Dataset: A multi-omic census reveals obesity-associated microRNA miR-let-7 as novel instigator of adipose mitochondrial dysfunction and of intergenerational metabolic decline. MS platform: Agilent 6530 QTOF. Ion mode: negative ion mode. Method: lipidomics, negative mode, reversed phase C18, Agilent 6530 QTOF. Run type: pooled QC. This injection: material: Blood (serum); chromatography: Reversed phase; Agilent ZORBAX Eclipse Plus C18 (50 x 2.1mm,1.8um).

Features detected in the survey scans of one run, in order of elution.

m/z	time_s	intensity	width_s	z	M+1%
860.579	427	2.1e3	7	1	63
283.032	428	2.0e3	22	-	-
794.615	428	1.6e3	12	1	71
313.078	428	1.3e3	5	-	-
838.597	428	1.3e3	4	-	-
716.597	428	1.2e3	12	-	-
684.612	429	1.8e3	10	1	49
880.664	429	1.7e3	7	1	50
722.622	429	1.4e3	8	-	-
134.046	429	1.3e3	21	-	-
624.590	429	1.2e3	9	-	-
690.582	429	1.1e3	5	-	-
886.594	430	2.9e3	7	1	56
421.156	430	2.4e3	40	-	-
593.569	430	1.2e3	8	-	-
320.997	430	1.4e3	3	-	-
130.943	430	1.3e3	26	-	-
690.591	430	1.2e3	8	-	-
113.070	431	2.6e3	6	-	-
353.203	431	1.9e3	195	-	-
1197.759	431	1.3e3	10	-	-
297.083	431	1.2e3	10	-	-
592.565	431	2.9e3	8	-	-
217.121	431	2.5e3	8	-	-
944.607	431	1.4e3	9	1	62
1026.599	431	1.3e3	8	1	58
280.977	432	1.1e3	36	-	-
706.560	432	3.1e3	8	1	50
155.003	432	1.9e3	4	-	-
1198.766	432	1.3e3	11	-	-
417.034	432	1.2e3	18	-	-
300.009	433	1.8e3	83	-	-
397.225	433	1.3e3	82	-	-
253.030	433	1.3e3	6	-	-
269.086	433	1.5e3	4	-	-
409.402	433	1.3e3	14	-	-
325.183	433	1.1e3	16	-	-
499.169	434	1.8e3	26	-	-
159.077	434	1.4e3	13	-	-
700.587	434	1.1e3	12	-	-
280.980	434	1.2e3	9	-	-
233.028	435	1.5e3	6	-	-
197.962	435	1.1e3	14	-	-
806.603	435	2.7e3	14	-	-
454.117	435	1.3e3	30	-	-
101.000	436	2.0e3	27	-	-
710.627	436	1.9e3	12	-	-
572.430	436	1.5e3	8	-	-
233.030	436	1.4e3	27	-	-
807.608	437	1.5e3	11	-	-
195.082	437	1.3e3	15	-	-
138.021	437	1.3e3	14	-	-
417.037	437	1.1e3	11	-	-
269.090	438	1.6e3	15	-	-
1037.712	439	2.4e3	8	1	63
341.112	439	2.1e3	4	-	-
375.177	439	1.4e3	35	-	-
860.670	439	2.4e3	11	1	47
835.647	439	1.5e3	8	-	-
619.583	439	1.5e3	15	-	-
448.999	439	1.4e3	12	-	-
297.083	439	1.3e3	4	-	-
401.132	439	1.3e3	21	-	-
664.588	439	1.3e3	9	-	-
886.696	440	3.0e3	8	1	57
447.031	440	1.3e3	19	-	-
1119.715	440	1.2e3	6	1	85
697.546	440	2.0e3	8	1	49
155.004	440	1.8e3	3	-	-
864.663	441	1.9e3	11	1	78
155.000	441	2.1e3	7	-	-
337.228	441	1.5e3	31	-	-
878.671	441	1.3e3	9	-	-
225.013	442	1.6e3	11	-	-
970.715	442	1.3e3	7	-	-
203.026	442	1.3e3	2	-	-
916.706	442	1.2e3	11	-	-
918.718	442	1.1e3	7	-	-
422.132	443	2.4e3	45	-	-
179.057	443	1.7e3	13	-	-
942.685	443	1.7e3	10	-	-
220.996	443	1.6e3	9	-	-
241.215	443	1.1e3	32	-	-
389.289	443	1.8e3	114	-	-
464.014	443	1.4e3	18	-	-
223.138	444	2.0e3	6	-	-
146.973	444	1.2e3	27	-	-
297.078	444	1.1e3	4	-	-
240.098	444	1.1e3	3	-	-
826.676	444	3.2e3	7	1	63
321.002	444	1.5e3	10	-	-
444.981	444	1.3e3	27	-	-
202.029	445	1.3e3	10	-	-
630.555	445	1.1e3	7	-	-
155.001	445	2.1e3	4	-	-
657.564	446	1.8e3	14	1	36
283.029	446	1.7e3	2	-	-
737.592	446	1.5e3	6	1	61
440.996	446	1.3e3	20	-	-
155.029	446	1.2e3	3	-	-
482.150	446	1.2e3	47	-	-
367.356	446	1.2e3	19	-	-
808.645	448	1.6e3	6	1	55
677.584	448	1.3e3	8	-	-
197.961	448	1.3e3	36	-	-
730.616	448	1.2e3	11	-	-
221.000	449	1.6e3	9	-	-
179.058	449	1.5e3	3	-	-
219.003	450	1.3e3	4	-	-
701.018	450	1.3e3	21	-	-
729.640	450	1.3e3	7	-	-
840.611	450	1.3e3	6	-	-
464.018	450	1.1e3	6	-	-
723.562	450	2.5e3	5	-	-
159.076	450	1.6e3	2	-	-
684.610	450	1.6e3	10	-	-
151.001	450	1.2e3	8	-	-
669.616	451	2.3e3	5	-	-
708.608	451	2.2e3	20	-	-
225.011	451	1.4e3	3	-	-
707.597	451	2.9e3	7	-	-
160.974	451	1.5e3	28	-	-
723.571	452	2.6e3	9	-	-
101.000	452	1.6e3	5	-	-
645.592	452	1.4e3	7	-	-
217.122	452	2.4e3	9	-	-
683.582	452	1.2e3	10	-	-
728.630	453	2.6e3	12	1	41
277.181	453	1.7e3	4	-	-
652.597	453	1.3e3	9	-	-
485.006	453	1.2e3	49	-	-
754.649	453	2.5e3	7	-	-
606.580	453	1.7e3	8	1	45
720.578	453	1.7e3	7	1	67
669.594	454	2.6e3	3	1	52
703.600	454	1.9e3	9	-	-
710.626	454	1.6e3	11	1	53
280.982	454	1.3e3	3	-	-
651.604	454	1.3e3	6	-	-
415.306	454	1.1e3	11	-	-
824.607	455	2.1e3	7	1	71
253.030	455	1.5e3	11	-	-
755.659	455	1.3e3	7	-	-
956.976	455	1.9e3	136	-	-
155.026	456	1.3e3	4	-	-
696.620	456	1.2e3	6	-	-
223.141	456	2.0e3	4	-	-
670.581	456	1.9e3	2	-	-
421.159	456	1.9e3	4	-	-
283.031	457	2.1e3	22	-	-
423.419	457	2.3e3	9	1	33
808.625	457	1.8e3	8	1	60
159.076	457	1.5e3	15	-	-
253.033	457	1.4e3	7	-	-
632.593	457	1.2e3	6	-	-
352.212	457	1.1e3	15	-	-
220.998	458	1.7e3	12	-	-
101.001	458	2.0e3	12	-	-
269.086	458	1.5e3	3	-	-
202.030	458	1.3e3	5	-	-
695.601	459	1.9e3	10	-	-
321.004	459	1.4e3	11	-	-
747.590	459	1.2e3	9	-	-
893.689	459	1.2e3	8	-	-
670.576	459	1.8e3	6	1	37
179.056	459	1.4e3	4	-	-
340.123	459	1.3e3	18	-	-
930.725	460	2.4e3	7	1	62
422.136	460	1.8e3	9	-	-
447.029	460	1.2e3	4	-	-
892.683	460	2.2e3	7	1	55
421.155	460	2.1e3	20	-	-
160.976	460	1.6e3	7	-	-
857.690	460	1.2e3	9	-	-
423.142	461	1.5e3	46	-	-
225.016	461	1.4e3	10	-	-
869.660	461	1.2e3	11	-	-
269.244	462	1.2e3	24	-	-
984.741	462	3.2e3	7	-	-
223.140	462	2.0e3	2	-	-
297.082	462	1.2e3	5	-	-
352.215	462	1.2e3	3	-	-
233.027	463	1.3e3	15	-	-
531.001	463	1.3e3	38	-	-
403.117	463	1.2e3	8	-	-
358.997	463	1.9e3	67	-	-
447.036	463	1.1e3	4	-	-
985.743	464	1.9e3	7	-	-
822.645	464	1.2e3	10	-	-
401.131	464	1.2e3	19	-	-
608.991	464	1.1e3	30	-	-
203.026	464	1.4e3	18	-	-
195.087	464	1.2e3	5	-	-
134.045	464	1.2e3	14	-	-
297.084	464	1.1e3	13	-	-
523.000	464	1.1e3	14	-	-
341.107	465	2.3e3	7	-	-
960.742	465	2.3e3	7	1	77
219.006	465	1.5e3	82	-	-
669.598	465	1.1e3	4	-	-
